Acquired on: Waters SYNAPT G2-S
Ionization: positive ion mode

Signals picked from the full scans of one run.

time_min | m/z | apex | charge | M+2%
12.72 | 247.166 | 7.2e2 | - | -
12.72 | 130.065 | 6.2e2 | - | -
12.72 | 139.087 | 5.4e2 | - | -
12.72 | 287.147 | 4.2e2 | - | -
12.72 | 152.063 | 3.6e2 | - | -
12.72 | 270.278 | 2.5e2 | - | -
12.72 | 166.950 | 2.5e2 | - | -
12.72 | 217.083 | 2.4e2 | - | -
12.72 | 358.145 | 2.2e2 | - | -
12.72 | 144.103 | 1.9e2 | - | -
12.80 | 271.151 | 1.0e3 | - | -
12.80 | 164.144 | 4.6e2 | - | -
12.80 | 100.076 | 4.0e2 | - | -
12.80 | 137.071 | 3.9e2 | - | -
12.80 | 122.072 | 3.9e2 | - | -
12.80 | 121.077 | 3.7e2 | - | -
12.80 | 179.117 | 3.1e2 | - | -
12.80 | 127.087 | 3.1e2 | - | -
12.80 | 329.208 | 2.2e2 | - | -
12.80 | 136.076 | 2.2e2 | - | -
12.80 | 199.095 | 2.0e2 | - | -
12.85 | 123.092 | 1.8e3 | - | -
12.85 | 137.108 | 1.0e3 | - | -
12.85 | 150.128 | 6.4e2 | - | -
12.85 | 258.279 | 5.9e2 | - | -
12.85 | 719.513 | 5.0e2 | - | -
12.85 | 151.123 | 4.9e2 | - | -
12.85 | 188.118 | 3.9e2 | - | -
12.85 | 803.648 | 3.7e2 | - | -
12.85 | 368.424 | 3.6e2 | - | -
12.85 | 316.181 | 3.0e2 | - | -
12.85 | 353.076 | 2.8e2 | - | -
12.85 | 152.107 | 2.5e2 | - | -
12.85 | 152.022 | 2.3e2 | - | -
12.85 | 132.081 | 2.1e2 | - | -
12.91 | 174.082 | 7.8e2 | - | -
12.91 | 215.089 | 7.6e2 | - | -
12.91 | 157.085 | 6.3e2 | - | -
12.91 | 139.123 | 5.7e2 | - | -
12.91 | 150.977 | 4.9e2 | - | -
12.91 | 289.067 | 4.3e2 | - | -
12.91 | 358.840 | 3.4e2 | - | -
12.91 | 163.123 | 3.0e2 | - | -
12.91 | 207.096 | 3.0e2 | - | -
12.91 | 175.123 | 2.5e2 | - | -
12.91 | 192.124 | 2.5e2 | - | -
12.91 | 231.098 | 2.4e2 | - | -
12.99 | 105.954 | 1.6e3 | - | -
12.99 | 564.341 | 6.2e2 | - | -
12.99 | 333.094 | 5.9e2 | - | -
12.99 | 356.190 | 4.5e2 | - | -
12.99 | 155.154 | 4.3e2 | - | -
12.99 | 377.211 | 3.6e2 | - | -
12.99 | 156.080 | 3.2e2 | - | -
12.99 | 162.112 | 3.2e2 | - | -
12.99 | 818.666 | 3.2e2 | - | -
12.99 | 178.159 | 3.1e2 | - | -
12.99 | 318.123 | 3.0e2 | - | -
12.99 | 180.101 | 2.5e2 | - | -
13.05 | 271.188 | 1.0e3 | - | -
13.05 | 366.137 | 5.4e2 | - | -
13.05 | 163.086 | 3.4e2 | - | -
13.05 | 571.649 | 3.2e2 | - | -
13.05 | 228.233 | 2.8e2 | - | -
13.05 | 258.138 | 2.8e2 | - | -
13.13 | 247.167 | 1.3e3 | - | -
13.13 | 166.098 | 1.1e3 | - | -
13.13 | 187.095 | 7.3e2 | - | -
13.13 | 164.119 | 6.3e2 | - | -
13.13 | 377.119 | 4.9e2 | - | -
13.13 | 148.113 | 4.9e2 | - | -
13.13 | 745.591 | 4.8e2 | - | -
13.13 | 385.291 | 3.0e2 | - | -
13.19 | 144.983 | 2.3e3 | - | -
13.19 | 165.114 | 1.9e3 | - | -
13.19 | 139.915 | 1.1e3 | - | -
13.19 | 123.941 | 8.9e2 | - | -
13.19 | 243.941 | 8.5e2 | - | -
13.19 | 107.967 | 8.0e2 | - | -
13.19 | 250.867 | 7.9e2 | - | -
13.19 | 264.844 | 6.7e2 | - | -
13.19 | 177.113 | 6.1e2 | - | -
13.19 | 285.203 | 6.1e2 | - | -
13.19 | 272.152 | 4.8e2 | - | -
13.19 | 218.920 | 4.7e2 | - | -
13.19 | 395.887 | 4.7e2 | - | -
13.19 | 107.061 | 4.2e2 | - | -
13.19 | 421.233 | 4.1e2 | - | -
13.19 | 134.072 | 4.0e2 | - | -
13.19 | 154.098 | 3.5e2 | - | -
13.19 | 829.721 | 3.1e2 | - | -
13.19 | 449.198 | 2.7e2 | - | -
13.27 | 248.871 | 2.3e3 | - | -
13.27 | 368.871 | 2.2e3 | - | -
13.27 | 213.110 | 1.5e3 | - | -
13.27 | 274.873 | 1.5e3 | - | -
13.27 | 792.765 | 1.2e3 | - | -
13.27 | 761.564 | 1.2e3 | - | -
13.27 | 452.831 | 1.2e3 | - | -
13.27 | 371.162 | 1.2e3 | - | -
13.27 | 189.114 | 1.2e3 | - | -
13.27 | 112.896 | 1.1e3 | - | -
13.27 | 234.894 | 1.0e3 | - | -
13.27 | 259.915 | 1.0e3 | - | -
13.27 | 190.912 | 1.0e3 | - | -
13.27 | 463.876 | 9.7e2 | - | -
13.27 | 504.846 | 9.3e2 | - | -
13.27 | 845.695 | 9.2e2 | - | -
13.27 | 260.898 | 8.7e2 | - | -
13.27 | 370.867 | 8.0e2 | - | -
13.27 | 290.074 | 7.8e2 | - | -
13.27 | 831.682 | 7.5e2 | - | -
13.27 | 751.792 | 7.4e2 | - | -
13.27 | 255.120 | 6.1e2 | - | -
13.27 | 136.087 | 6.1e2 | - | -
13.27 | 733.533 | 5.0e2 | - | -
13.27 | 834.756 | 4.1e2 | - | -
13.27 | 801.691 | 3.3e2 | - | -
13.27 | 302.077 | 3.0e2 | - | -
13.33 | 148.087 | 2.1e3 | - | -
13.33 | 125.072 | 9.2e2 | - | -
13.33 | 152.082 | 6.6e2 | - | -
13.33 | 193.131 | 6.2e2 | - | -
13.47 | 122.965 | 2.3e3 | - | -
13.47 | 130.958 | 2.1e3 | - | -
13.47 | 109.970 | 2.0e3 | - | -
13.47 | 133.064 | 1.1e3 | - | -
13.47 | 121.958 | 7.8e2 | - | -
13.47 | 105.963 | 7.6e2 | - | -
13.47 | 127.957 | 5.5e2 | - | -
13.52 | 184.885 | 2.2e3 | - | -
13.52 | 156.891 | 1.5e3 | - | -
13.52 | 241.883 | 1.1e3 | - | -
13.52 | 197.916 | 9.8e2 | - | -
13.52 | 113.941 | 7.2e2 | - | -
13.52 | 225.911 | 5.8e2 | - | -
13.52 | 185.885 | 5.2e2 | - | -
13.52 | 151.949 | 3.8e2 | - | -
13.52 | 104.010 | 2.2e2 | - | -
13.60 | 115.979 | 6.1e2 | - | -
13.60 | 220.935 | 3.8e2 | - | -
13.60 | 109.959 | 2.9e2 | - | -
13.66 | 155.958 | 3.7e2 | - | -
13.66 | 100.933 | 3.5e2 | - | -
13.66 | 140.997 | 3.4e2 | - | -
13.66 | 246.861 | 3.2e2 | - | -
13.66 | 186.958 | 2.1e2 | - | -
13.74 | 149.955 | 9.5e2 | - | -
13.74 | 217.859 | 6.6e2 | - | -
13.74 | 160.965 | 3.9e2 | - | -
13.74 | 221.163 | 3.2e2 | - | -
13.74 | 347.815 | 3.0e2 | - | -
13.74 | 171.944 | 2.1e2 | - | -
13.74 | 226.160 | 1.7e2 | - | -
13.79 | 209.942 | 1.8e3 | - | -
13.79 | 230.889 | 1.0e3 | - | -
13.79 | 213.889 | 8.7e2 | - | -
13.79 | 192.930 | 8.4e2 | - | -
13.79 | 219.898 | 7.8e2 | - | -
13.79 | 127.979 | 6.3e2 | - | -
13.79 | 342.185 | 5.5e2 | - | -
13.79 | 295.837 | 5.0e2 | - | -
13.79 | 138.963 | 4.9e2 | - | -
13.79 | 206.947 | 4.3e2 | - | -
13.79 | 389.813 | 4.1e2 | - | -
13.79 | 201.926 | 4.1e2 | - | -
13.79 | 248.900 | 3.7e2 | - | -
13.79 | 131.973 | 3.3e2 | - | -
13.79 | 305.863 | 2.3e2 | - | -
13.79 | 365.826 | 2.2e2 | - | -
13.79 | 260.884 | 1.8e2 | - | -
13.85 | 172.977 | 2.4e3 | - | -
13.85 | 411.755 | 1.2e3 | 1 | -
13.85 | 135.993 | 1.0e3 | - | -
13.85 | 101.940 | 1.0e3 | - | -
13.85 | 258.886 | 8.7e2 | - | -
13.85 | 218.868 | 8.1e2 | - | -
13.85 | 383.211 | 7.9e2 | - | -
13.85 | 139.964 | 5.8e2 | - | -
13.85 | 375.854 | 4.6e2 | - | -
13.85 | 234.943 | 4.5e2 | - | -
13.85 | 187.405 | 4.3e2 | - | -
13.85 | 226.393 | 4.1e2 | - | -
13.85 | 185.893 | 4.0e2 | - | -
13.85 | 228.889 | 3.7e2 | - | -
13.85 | 293.853 | 3.6e2 | - | -
13.85 | 329.844 | 3.1e2 | - | -
13.85 | 256.886 | 2.9e2 | - | -
13.85 | 379.786 | 2.7e2 | - | -
13.85 | 323.834 | 2.5e2 | - | -
13.85 | 248.861 | 2.3e2 | - | -
13.85 | 174.876 | 2.2e2 | - | -
13.85 | 267.876 | 1.9e2 | - | -
13.93 | 262.857 | 2.1e3 | 1 | -
13.93 | 111.969 | 1.5e3 | - | -
13.93 | 275.888 | 1.3e3 | - | -
13.93 | 234.863 | 1.1e3 | - | -
13.93 | 188.938 | 1.0e3 | - | -
13.93 | 303.883 | 9.2e2 | - | -
13.93 | 348.886 | 8.1e2 | - | -
13.93 | 210.940 | 6.1e2 | - | -
13.93 | 102.014 | 5.2e2 | - | -
13.93 | 128.972 | 4.6e2 | - | -
13.93 | 196.410 | 4.5e2 | - | -
13.93 | 205.415 | 3.5e2 | - | -
13.93 | 397.191 | 3.4e2 | - | -
13.93 | 173.870 | 2.8e2 | - | -
13.93 | 169.955 | 2.4e2 | - | -
13.93 | 183.931 | 2.4e2 | - | -
13.93 | 248.894 | 1.8e2 | - | -
13.99 | 219.928 | 7.5e2 | - | -
13.99 | 172.862 | 6.0e2 | - | -
13.99 | 145.930 | 5.6e2 | - | -
13.99 | 280.866 | 4.9e2 | - | -
13.99 | 240.391 | 4.8e2 | - | -
13.99 | 392.816 | 4.5e2 | - | -
13.99 | 210.409 | 3.9e2 | - | -
13.99 | 411.244 | 3.7e2 | - | -
13.99 | 369.827 | 2.6e2 | - | -
13.99 | 291.867 | 2.4e2 | - | -
13.99 | 328.879 | 2.1e2 | - | -
13.99 | 355.803 | 1.9e2 | - | -
13.99 | 334.823 | 1.7e2 | - | -
14.07 | 192.922 | 4.8e2 | - | -
14.07 | 453.784 | 4.3e2 | - | -
14.07 | 369.196 | 3.7e2 | - | -
14.07 | 156.965 | 3.7e2 | - | -
14.07 | 408.788 | 2.8e2 | - | -
14.07 | 240.394 | 2.7e2 | - | -
14.07 | 310.159 | 2.3e2 | - | -
14.07 | 177.969 | 2.0e2 | - | -
14.12 | 270.908 | 1.2e3 | - | -
14.12 | 191.932 | 1.0e3 | - | -
14.12 | 276.884 | 5.4e2 | - | -
14.12 | 392.813 | 5.2e2 | - | -
14.12 | 263.869 | 3.8e2 | - | -
14.12 | 252.872 | 2.9e2 | - | -
14.12 | 257.882 | 2.8e2 | - | -
14.12 | 443.727 | 2.4e2 | - | -
14.12 | 240.880 | 2.4e2 | - | -
14.12 | 130.944 | 1.7e2 | - | -
14.12 | 107.951 | 1.6e2 | - | -
14.20 | 385.834 | 4.6e2 | - | -
14.20 | 287.099 | 4.5e2 | - | -
14.20 | 226.954 | 2.7e2 | - | -
14.20 | 269.872 | 2.5e2 | - | -
14.20 | 516.724 | 2.5e2 | - | -
14.20 | 243.882 | 2.2e2 | - | -
14.20 | 140.972 | 2.1e2 | - | -
14.20 | 291.856 | 2.0e2 | - | -
14.20 | 363.786 | 1.8e2 | - | -
14.20 | 286.850 | 1.8e2 | - | -
14.26 | 273.890 | 6.3e2 | 1 | -
14.26 | 445.799 | 4.4e2 | - | -
14.26 | 128.951 | 3.1e2 | - | -
14.26 | 407.820 | 2.4e2 | - | -
14.26 | 232.867 | 2.2e2 | - | -
14.26 | 321.884 | 1.9e2 | - | -
14.31 | 375.848 | 3.8e2 | - | -
14.31 | 197.900 | 3.6e2 | - | -
14.39 | 168.924 | 6.1e2 | - | -
14.39 | 246.897 | 5.5e2 | - | -
14.39 | 196.886 | 2.1e2 | - | -
14.39 | 136.922 | 1.9e2 | - | -
14.45 | 287.922 | 5.6e2 | - | -
14.45 | 309.082 | 3.8e2 | - | -
14.45 | 231.890 | 1.4e2 | - | -
14.45 | 241.882 | 1.2e2 | - | -
14.53 | 288.919 | 6.8e2 | - | -
14.53 | 131.967 | 6.1e2 | - | -
14.53 | 270.905 | 6.0e2 | - | -
14.53 | 169.907 | 2.8e2 | - | -
14.53 | 432.776 | 1.4e2 | - | -
14.58 | 285.876 | 2.2e2 | - | -
14.58 | 325.833 | 1.7e2 | - | -
14.58 | 257.888 | 1.7e2 | - | -
